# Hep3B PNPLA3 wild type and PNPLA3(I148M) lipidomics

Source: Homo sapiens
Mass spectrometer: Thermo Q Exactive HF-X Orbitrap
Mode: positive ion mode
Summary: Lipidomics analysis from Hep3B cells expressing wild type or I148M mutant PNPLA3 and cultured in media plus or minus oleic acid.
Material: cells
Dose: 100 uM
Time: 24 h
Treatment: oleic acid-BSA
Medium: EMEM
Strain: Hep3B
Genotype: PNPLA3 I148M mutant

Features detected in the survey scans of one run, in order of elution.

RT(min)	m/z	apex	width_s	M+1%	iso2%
21.31	1237.1550	3.8e6	4	110	-
21.31	1860.7270	3.4e6	4	-	-
21.31	1013.8474	3.2e6	4	84	32
21.31	257.2262	2.3e6	5	-	-
21.31	274.2736	2.2e6	30	-	-
21.31	1911.7546	1.7e6	4	118	84
21.31	215.1793	1.5e6	4	-	-
21.31	201.1637	1.3e6	5	-	-
21.31	1937.7665	1.0e6	5	129	99
21.31	1029.8241	9.2e5	4	-	-
21.31	371.4349	6.8e5	4	-	-
21.31	313.2889	6.5e5	4	-	-
21.32	1211.1395	6.2e6	4	116	64
21.32	1807.6942	2.8e6	4	144	106
21.32	243.2106	2.3e6	6	-	-
21.32	664.4569	2.1e6	17	-	-
21.32	1885.7398	1.8e6	4	151	-
21.32	259.2419	1.7e6	6	-	-
21.32	614.5864	1.7e6	4	-	-
21.32	287.2731	1.7e6	4	-	-
21.32	233.2261	1.3e6	4	-	-
21.32	391.2838	1.2e6	17	-	-
21.32	934.8630	1.1e6	5	-	-
21.32	229.1950	1.1e6	4	-	-
21.32	273.1845	9.9e5	12	-	-
21.32	247.2418	9.4e5	6	-	-
21.32	217.1949	8.8e5	5	-	-
21.32	987.8861	7.3e5	6	-	-
21.32	246.1010	6.6e5	12	-	-
21.34	949.8183	6.3e6	4	60	17
21.34	902.8169	5.9e6	18	64	-
21.34	697.5891	5.5e6	4	58	-
21.34	916.8317	4.5e6	6	79	-
21.34	645.5806	2.8e6	4	38	-
21.34	744.6653	2.5e6	5	-	-
21.34	877.8051	2.5e6	8	-	-
21.34	526.4309	1.8e6	33	-	-
21.34	965.7930	1.7e6	4	64	-
21.34	680.4805	1.5e6	16	-	-
21.34	273.2574	1.2e6	6	-	-
